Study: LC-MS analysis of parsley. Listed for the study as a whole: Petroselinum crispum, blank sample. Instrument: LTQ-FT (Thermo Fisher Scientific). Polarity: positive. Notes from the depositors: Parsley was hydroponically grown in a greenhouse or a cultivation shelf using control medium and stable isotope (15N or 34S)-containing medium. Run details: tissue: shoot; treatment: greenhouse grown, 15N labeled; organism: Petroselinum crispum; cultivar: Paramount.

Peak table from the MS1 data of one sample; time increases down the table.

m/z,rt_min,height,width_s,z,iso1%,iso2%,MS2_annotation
480.2436,41.54,1.0e6,15,1,17,2,
432.2257,41.54,7.9e5,15,1,12,3,
460.2574,41.54,1.3e5,15,1,20,-,
476.3064,41.60,3.8e5,13,1,18,-,
458.2234,41.63,1.3e5,15,1,20,-,
696.4013,41.66,5.0e5,11,1,28,5,
681.1666,41.79,2.0e5,13,1,30,8,
462.2721,41.88,3.6e6,15,1,14,2,
409.2253,41.88,3.1e5,13,1,21,3,
490.3044,41.88,2.4e5,15,1,21,4,
483.2025,41.88,1.3e5,15,1,19,-,
611.1607,41.91,6.2e5,13,1,24,4,
534.3121,41.94,5.0e5,15,1,19,3,
482.2596,42.07,4.3e5,13,1,19,2,
441.2298,42.07,1.8e5,28,1,26,-,
564.3587,42.16,6.5e5,13,1,20,3,
372.2225,42.26,1.0e6,17,1,13,-,
711.1773,42.26,1.3e5,13,1,32,7,
478.2285,42.29,1.9e5,15,1,23,-,
599.1965,42.32,1.7e6,12,1,24,4,
436.2179,42.39,3.9e5,17,1,20,2,
502.2862,42.39,1.8e5,15,1,27,-,
608.2191,42.42,1.5e5,16,1,24,-,
344.1336,42.45,1.8e6,17,1,11,1,
670.2349,42.45,2.1e5,18,1,32,5,
740.4285,42.45,1.4e5,12,1,30,6,
504.2840,42.51,1.8e5,13,1,19,-,
473.2020,42.51,1.6e5,17,1,24,5,
476.2515,42.53,2.3e6,15,1,14,3,
609.1454,42.56,3.7e5,13,1,28,5,
441.2152,42.56,1.7e5,15,1,19,-,
441.2299,42.59,2.5e5,13,1,23,3,
520.3332,42.61,2.6e5,13,1,23,-,
402.2693,42.67,2.2e6,15,1,14,1,
385.2432,42.67,3.6e5,15,1,16,-,
423.1994,42.69,1.6e5,10,1,19,-,
522.2914,42.69,1.4e5,14,1,25,-,
506.2984,42.79,3.2e6,13,1,17,2,
453.2516,42.79,2.6e5,13,1,19,-,
534.3307,42.79,1.5e5,13,1,20,-,
430.1343,42.82,4.4e5,25,1,16,2,
578.3386,42.85,2.9e5,13,1,27,4,
691.2366,42.94,4.7e5,11,1,33,6,
608.3855,42.94,3.7e5,13,1,23,4,
484.2754,42.94,2.5e5,15,1,16,-,
549.2537,43.01,1.4e6,14,1,24,3,
727.2086,43.01,1.6e5,21,1,33,7,
480.2442,43.04,2.0e5,37,1,21,3,
691.2366,43.21,5.0e5,12,1,34,-,
611.1611,43.21,1.5e5,14,1,27,6,
608.2187,43.28,5.6e5,13,1,23,-,
538.2285,43.28,4.0e5,15,1,27,-,
522.2913,43.28,1.8e5,15,1,23,-,
503.1906,43.31,1.9e6,15,1,23,3,
520.2779,43.43,1.9e6,14,1,17,2,
344.2100,43.43,1.3e5,14,1,12,-,
485.2417,43.46,2.0e5,14,1,16,-,
416.2485,43.51,2.4e6,18,1,14,1,
471.1498,43.51,4.4e5,19,1,19,2,
564.3593,43.51,3.3e5,12,1,21,4,
399.2226,43.54,2.9e5,16,1,17,-,
488.1764,43.57,6.0e5,19,1,21,2,
550.3247,43.60,2.9e6,14,1,17,2,
497.2780,43.60,3.2e5,14,1,21,3,
622.3652,43.63,1.4e5,14,1,31,5,
429.2694,43.75,4.9e5,15,1,16,2,
697.1981,43.75,3.5e5,13,1,29,7,
446.2952,43.78,3.7e6,15,1,16,1,
503.2484,43.98,8.5e5,16,1,22,2,
371.2063,43.98,3.6e5,12,1,18,-,
434.2022,44.05,1.5e5,19,1,20,-,
499.1811,44.08,2.8e5,13,1,21,-,
516.2077,44.08,1.8e5,15,1,22,-,
503.1915,44.08,1.4e5,13,1,28,4,
374.1445,44.11,2.3e5,17,1,14,-,
467.2851,44.21,3.6e5,11,1,20,-,
564.3041,44.24,1.3e6,15,1,15,2,
349.0712,44.24,1.3e5,19,1,19,-,
608.3857,44.30,3.0e5,14,1,29,4,
594.3506,44.34,3.1e6,14,1,20,2,
541.3044,44.34,1.9e5,14,1,22,-,
404.1916,44.37,2.6e5,14,1,17,-,
388.2359,44.53,8.8e5,13,1,12,2,
460.2746,44.59,2.2e6,17,1,17,1,
443.2489,44.59,2.4e5,17,1,17,-,
436.2180,44.62,2.3e5,23,1,21,-,
694.2198,44.68,4.3e5,17,1,28,-,
490.3215,44.71,4.4e6,15,1,18,1,
473.2958,44.71,5.1e5,15,1,19,2,
787.2089,44.75,4.7e5,14,1,37,8,
817.2196,44.75,1.6e5,12,1,41,-,
681.1624,44.78,1.8e5,15,1,32,-,
505.2637,44.88,3.8e6,11,1,21,2,
373.2220,44.88,7.9e5,13,1,15,2,
638.3773,44.99,1.5e6,13,1,26,4,
608.3307,44.99,1.1e6,13,1,20,3,
652.4122,44.99,1.8e5,14,1,27,6,
434.2023,44.99,1.4e5,17,1,22,-,
433.1129,45.10,4.9e5,14,1,19,-,
783.2433,45.13,1.7e5,14,1,36,8,
414.2335,45.13,1.5e5,14,1,15,-,
847.2300,45.13,1.4e5,25,1,41,15,
817.2186,45.16,3.6e5,22,1,37,11,
567.1712,45.16,1.6e5,14,1,28,-,
695.1454,45.26,7.0e5,14,1,30,6,
813.2092,45.30,3.0e5,44,-,-,-,
450.1971,45.36,4.5e5,12,1,20,-,
433.1705,45.39,6.0e5,16,1,19,-,
845.2724,45.42,2.8e5,14,1,42,11,
430.1343,45.45,1.4e6,21,1,15,1,
842.2367,45.45,2.5e5,17,1,36,10,
681.2247,45.45,1.9e5,12,1,30,6,
825.2101,45.47,3.1e5,17,1,40,11,
497.1143,45.47,2.1e5,16,1,19,-,
432.2621,45.50,2.4e6,16,1,13,2,
697.1621,45.50,6.4e5,14,1,27,7,
413.1080,45.50,5.0e5,21,1,20,-,
635.2555,45.50,2.4e5,16,1,34,6,
397.2255,45.53,2.5e5,16,1,20,4,
488.1760,45.56,2.9e6,17,1,18,2,
534.3482,45.56,2.4e6,14,1,19,2,
504.3019,45.56,6.9e5,17,1,21,2,
667.1516,45.56,3.7e5,14,1,30,6,
517.3226,45.56,3.0e5,14,1,24,-,
883.2521,45.56,2.9e5,15,1,43,12,
555.1563,45.56,2.6e5,15,1,23,5,
348.1292,45.56,2.3e5,16,1,16,-,
325.1131,45.56,1.7e5,17,1,14,-,
471.1494,45.59,2.6e6,16,1,17,2,
307.1023,45.59,1.4e6,16,1,9,1,
900.2792,45.59,3.6e5,17,1,39,15,
682.4051,45.59,3.5e5,14,1,26,6,
958.3211,45.59,3.5e5,12,1,40,14,
777.2465,45.59,3.2e5,12,1,41,11,
613.1983,45.59,3.1e5,12,1,27,5,
941.2946,45.59,2.9e5,14,1,51,14,
719.2042,45.59,2.6e5,17,1,35,8,
669.2714,45.62,1.5e5,13,1,35,8,
652.3578,45.65,8.0e5,13,1,23,3,
1035.3008,45.68,4.4e5,7,1,45,16,
977.2592,45.68,2.3e5,9,1,46,13,
589.1930,45.71,1.4e5,21,1,32,-,
565.1543,45.84,2.3e7,26,1,27,4,
565.1417,45.87,5.6e5,28,1,39,7,
433.1711,45.90,3.5e5,17,1,18,-,
1129.2424,45.96,1.3e5,28,1,49,19,
1129.3031,45.99,2.4e6,28,1,52,16,
726.4318,46.12,2.3e5,13,1,31,5,
696.3841,46.21,7.0e5,12,1,25,5,
429.1394,46.26,5.1e5,19,1,17,2,
446.1661,46.29,5.5e5,17,1,16,1,
578.3744,46.32,2.0e6,15,1,22,3,
561.3492,46.32,2.0e5,14,1,25,-,
476.2880,46.37,5.8e6,15,1,14,2,
441.2518,46.37,5.4e5,12,1,12,4,
1159.3174,46.37,2.4e5,19,1,60,26,
548.3288,46.40,2.1e5,17,1,26,-,
595.1649,46.47,5.6e6,16,1,24,3,C27H31O15+
1189.3292,46.47,5.1e5,12,1,54,19,
449.1085,46.47,1.8e5,16,1,18,-,
488.1768,46.64,1.9e5,17,1,23,-,
667.1505,46.70,7.7e5,11,1,25,6,
697.1621,46.76,2.7e5,11,1,28,7,
740.4104,46.79,4.2e5,14,1,28,6,
595.1649,46.89,9.1e6,20,1,25,4,
1189.3265,46.89,1.3e6,16,1,56,19,
622.4005,46.99,1.6e6,11,1,22,3,
605.3756,46.99,1.3e5,13,1,33,6,
520.3140,47.11,5.6e6,14,1,16,2,
485.2779,47.11,6.6e5,14,1,18,3,
541.2449,47.11,1.5e5,12,1,21,8,
373.2223,47.14,2.0e5,14,1,21,-,
520.3035,47.14,1.4e5,16,1,42,5,
438.2336,47.17,3.5e5,14,1,18,-,
784.4371,47.29,1.8e5,12,1,29,8,
651.1544,47.33,7.0e6,18,1,27,5,
1301.3083,47.36,2.4e5,14,1,57,23,
651.1375,47.36,2.0e5,18,1,38,6,
666.4272,47.59,5.9e5,14,1,26,5,
907.3582,47.62,1.3e5,10,1,42,11,
433.1126,47.73,1.4e6,14,1,18,1,
434.2024,47.76,2.6e5,19,1,17,3,
585.2711,47.76,2.0e5,13,1,19,10,
564.3402,47.79,6.6e6,13,1,22,2,
529.3043,47.79,6.3e5,13,1,20,3,
683.2866,47.82,2.7e5,13,1,33,8,
1301.3108,47.99,1.4e6,45,1,60,30,
656.1367,48.10,1.5e5,7,-,-,-,
652.1750,48.10,1.4e5,14,1,32,-,
653.1425,48.13,1.7e5,24,1,13,-,
651.1542,48.16,7.1e7,24,1,29,6,
651.1678,48.19,4.6e5,26,-,-,-,
710.4566,48.19,1.9e5,16,1,30,-,
651.1365,48.22,1.4e6,37,1,52,-,
646.2412,48.25,1.6e5,11,1,32,-,
646.2575,48.28,2.0e5,9,-,-,-,
490.1933,48.30,1.7e5,18,1,22,-,
573.3320,48.40,3.8e5,14,1,25,5,
608.3675,48.43,4.5e6,14,1,24,3,
599.2270,48.51,2.5e5,22,1,32,-,
1331.3204,48.71,5.0e5,21,1,62,24,
434.2026,48.80,4.6e5,15,1,17,2,
417.1762,48.83,2.1e5,15,1,19,-,
652.3929,48.95,3.6e6,13,1,27,4,
457.2076,48.95,1.7e5,16,1,21,-,
617.3580,48.98,3.3e5,14,1,23,6,
681.1850,49.01,1.9e5,33,-,-,-,
681.1651,49.10,2.4e7,40,1,33,7,
1361.3304,49.10,1.2e6,39,1,63,26,
683.2847,49.27,3.6e6,14,1,34,6,
682.2896,49.27,3.5e5,14,-,-,-,
429.1397,49.27,3.3e5,16,1,21,-,
411.1292,49.27,1.3e5,18,1,20,-,
446.1661,49.30,8.7e5,19,1,18,2,
1109.3029,49.33,1.5e5,16,1,54,19,
696.4189,49.45,2.5e6,14,1,27,5,
651.1550,49.51,2.2e6,61,1,27,5,
737.1548,49.69,9.1e6,19,1,29,6,
1473.3120,49.69,1.6e5,15,1,73,33,
459.2228,49.82,4.1e5,15,1,21,2,
665.2086,49.85,4.8e5,13,1,30,5,
740.4456,49.92,1.2e6,12,1,30,5,
823.2316,49.95,1.5e5,13,1,39,13,
466.2650,50.04,3.6e5,17,1,20,2,
713.3241,50.14,2.0e5,19,1,28,7,
609.1822,50.17,1.4e5,11,1,31,5,
784.4732,50.33,4.0e5,14,1,36,7,
1255.2653,50.39,1.4e5,24,1,61,28,
519.1123,50.43,1.3e7,20,1,21,2,
1037.2209,50.43,6.2e5,16,1,48,15,
767.1674,50.56,2.4e5,35,1,29,9,
466.2649,50.69,1.4e5,14,1,20,-,
737.1931,50.94,3.7e5,17,1,34,8,
1067.2327,50.97,1.6e5,15,1,54,17,
549.1230,51.04,6.2e6,33,1,21,3,
1097.2440,51.04,2.1e5,16,1,53,20,
679.1879,51.07,1.4e5,18,1,30,8,
681.2703,51.14,2.9e5,14,1,33,7,
610.2344,51.46,2.7e5,16,1,23,4,
460.1813,51.63,2.4e5,18,1,19,-,
466.2645,52.00,6.7e5,26,1,16,1,
607.1652,52.03,1.5e6,14,1,26,4,
751.2064,52.06,1.9e6,18,1,31,6,
693.1660,52.06,7.4e5,16,1,27,6,
442.2648,52.16,1.8e5,14,1,22,-,
721.2335,52.33,5.9e5,12,1,31,7,
695.1806,52.40,1.5e6,16,1,28,5,
416.1916,52.47,1.7e5,17,1,16,-,
827.2028,52.67,1.6e5,17,1,37,10,
535.1894,52.89,1.4e5,16,1,23,4,
797.1917,52.93,4.6e5,16,1,38,10,
466.2645,53.23,2.6e5,13,1,18,2,
635.1594,53.59,1.7e6,15,1,28,5,
655.1650,54.10,6.1e5,13,1,29,5,
807.2322,54.24,1.6e6,17,1,36,8,
625.1540,54.74,1.9e6,15,1,28,4,
642.1820,54.74,2.3e5,17,1,29,6,
490.1707,54.88,2.2e5,19,1,26,3,
309.0968,54.88,1.4e5,19,1,15,-,
634.2129,55.53,7.7e5,21,1,27,5,
617.1862,55.60,1.0e6,23,1,27,4,
453.1393,55.60,3.8e5,21,1,19,2,
1175.3285,55.63,1.3e5,17,1,63,25,
395.0971,55.74,1.0e6,23,1,16,1,
559.1439,55.77,3.2e6,25,1,24,3,
576.1705,55.77,2.2e6,25,1,26,3,
1117.2858,55.77,3.0e5,21,1,55,21,
1134.3120,55.77,2.9e5,21,1,57,23,
490.1708,55.98,2.0e5,17,1,25,-,
1250.3979,56.38,7.4e5,22,-,-,-,
634.2124,56.41,4.0e6,26,1,27,5,
453.1387,56.45,5.4e6,22,1,17,1,
1233.3706,56.45,8.4e5,18,1,62,24,
1069.3219,56.45,8.0e5,18,1,53,18,
905.2738,56.45,7.7e5,18,1,40,13,
634.1955,56.45,1.3e5,26,1,38,8,
617.1859,56.48,4.5e6,22,1,27,4,
471.1496,56.48,1.9e6,22,1,17,2,
1251.4018,56.48,4.7e5,22,1,39,-,
721.1994,56.51,3.3e5,18,1,31,7,
1175.3280,56.60,6.5e5,11,1,56,21,
847.2312,56.60,5.5e5,11,1,41,10,
1192.3557,56.60,5.0e5,11,1,63,21,
1011.2797,56.60,4.2e5,11,1,48,16,
808.2037,56.79,1.4e5,29,1,26,9,
576.1708,56.83,3.2e6,37,1,25,4,
953.2372,56.83,7.5e5,29,1,46,15,
790.1925,56.83,7.4e5,27,1,25,6,
414.1116,56.83,2.7e5,29,-,-,-,
436.1244,56.83,2.7e5,31,1,22,-,
541.1351,56.83,1.4e5,27,1,28,-,
395.0968,56.86,7.5e6,29,1,14,1,
559.1441,56.86,5.3e6,29,1,23,3,
1117.2822,56.86,2.6e6,25,1,53,17,
1183.2824,56.86,1.6e5,25,1,59,25,
1117.2218,56.90,1.5e5,27,1,50,22,
789.1876,56.93,2.3e6,27,-,-,-,
413.1077,56.93,1.7e6,33,-,-,-,
807.2000,56.93,3.5e5,29,-,-,-,
1134.3109,57.05,1.3e6,33,1,56,18,
833.2497,57.33,3.0e5,14,1,39,11,
473.1441,57.40,1.9e5,19,1,22,2,
305.1018,58.33,3.4e5,21,1,13,-,
490.1706,58.40,2.0e5,19,1,25,3,
735.2113,58.54,9.7e5,17,1,32,7,
559.1444,58.75,2.1e5,24,1,25,3,
634.2129,59.08,1.5e5,20,1,28,5,
735.2128,59.30,1.3e5,20,1,33,8,
559.1441,59.74,3.7e5,26,1,26,3,
576.1708,59.74,3.1e5,26,1,27,4,
929.4571,64.11,2.9e5,13,1,44,12,
317.2814,64.22,1.8e5,14,1,16,-,
553.2489,70.23,1.5e5,17,1,26,4,
247.0600,71.60,1.3e5,23,1,12,-,
217.0494,71.67,4.5e5,10,1,14,-,
217.0494,71.87,7.0e5,22,1,11,1,
694.3998,71.93,3.8e5,18,1,33,6,
677.3735,71.93,1.9e5,18,1,40,8,
599.4089,72.42,2.6e5,22,1,39,10,
811.3085,72.74,2.0e5,25,1,45,9,
404.2062,72.78,6.3e5,21,1,18,2,
387.1798,72.78,5.2e5,21,1,20,2,
790.3793,72.78,3.3e5,21,1,44,10,
504.3163,73.15,4.9e5,16,1,26,2,
469.2794,73.15,1.8e5,18,1,29,3,
253.0855,73.41,8.2e6,15,1,0,1,
505.1640,73.44,1.6e6,17,1,32,5,
254.0891,73.44,8.8e5,25,1,10,-,
253.0827,73.47,1.6e5,21,1,12,22,
724.4320,74.01,1.4e5,18,1,32,6,
261.1744,74.25,2.0e5,23,1,16,2,
680.4058,74.29,2.4e5,19,1,29,6,
636.3797,74.60,3.9e5,19,1,24,6,
477.2740,74.78,1.3e5,19,1,22,3,
592.3534,74.95,4.8e5,20,1,20,5,
548.3276,75.28,4.8e5,18,1,16,6,
317.1018,75.45,2.8e5,22,1,16,-,
590.2019,75.58,1.5e5,25,1,32,4,
600.1352,75.58,1.4e5,21,2,74,-,
573.1755,75.62,4.2e5,21,1,39,6,
735.1910,75.62,1.3e5,17,2,73,-,
287.0947,75.65,1.7e5,27,1,14,50,
287.0908,75.68,1.3e7,27,1,11,1,
504.3018,75.71,3.9e5,23,1,19,6,
746.2809,75.77,2.1e5,17,1,45,12,
535.1961,75.77,1.4e5,17,1,28,-,
460.2752,76.12,4.4e5,22,1,15,6,
221.1664,76.35,8.1e5,10,1,12,1,
221.1664,76.48,1.0e6,10,1,12,1,
441.3255,76.48,4.4e5,21,1,28,4,
519.3207,76.51,2.2e5,21,1,28,3,
416.2491,76.63,1.7e5,21,1,19,7,
1114.5355,77.38,1.3e5,21,2,90,-,
194.0936,78.06,1.3e5,8,1,10,-,
209.1171,78.09,7.2e5,19,1,12,1,
250.1436,78.09,4.1e5,28,1,14,1,
209.1171,78.18,7.5e5,17,-,-,-,
479.2892,78.21,7.4e5,21,1,23,2,
359.2212,78.68,7.4e5,21,1,19,2,
376.2480,78.68,1.9e5,21,1,23,2,
341.2109,78.72,3.3e5,21,1,21,3,
672.4157,79.32,3.8e5,19,1,28,5,
655.3896,79.32,2.2e5,19,1,31,7,
479.2891,79.53,7.7e5,19,1,20,2,
521.3361,80.39,7.1e5,22,1,22,3,
235.1821,80.39,4.4e5,24,1,14,-,
583.4141,80.80,2.5e5,17,1,40,8,
532.3476,80.97,3.3e5,19,1,27,3,
476.2522,81.29,1.4e5,19,1,14,8,
521.3358,81.87,2.1e6,23,1,22,2,
433.2580,82.97,1.1e6,22,1,21,2,
450.2847,82.97,5.5e5,24,1,23,3,
373.2368,83.17,2.7e6,19,1,20,2,
355.2265,83.17,1.3e6,21,1,19,2,
390.2637,83.17,6.3e5,21,1,20,2,
395.2194,83.17,1.8e5,23,1,27,3,
767.4501,83.17,1.4e5,23,1,53,14,
371.2217,83.20,3.2e5,25,1,22,12,
827.5205,83.29,1.3e5,15,1,48,13,
455.2893,83.39,1.2e6,22,1,18,1,
450.2848,83.81,1.7e5,26,1,25,3,
343.2263,84.56,7.1e5,19,1,20,2,
714.4422,84.60,1.7e5,19,1,37,8,
249.1978,86.19,2.3e5,22,1,14,1,
301.1067,86.42,7.6e5,22,1,14,1,
497.3359,86.86,1.9e6,29,1,21,2,
271.0961,87.33,2.6e6,26,1,12,1,
534.2944,88.31,1.5e5,22,1,14,8,
490.2682,89.06,1.3e5,20,1,12,10,
277.1433,89.24,1.6e5,20,1,14,1,
352.2480,90.78,2.9e5,22,1,15,2,
726.4421,91.03,2.3e5,20,1,33,7,
888.5319,91.86,1.9e5,52,1,45,13,
645.4005,95.05,2.4e5,39,1,36,6,
663.4108,95.08,3.4e5,37,1,34,-,
698.4463,95.19,1.8e6,41,1,35,7,
703.4039,95.26,1.3e5,48,1,35,7,C42H49F2N8+
719.3778,95.37,1.9e5,48,1,34,4,
710.4473,95.81,4.0e5,21,1,35,8,
393.2037,95.81,1.8e5,26,1,22,3,
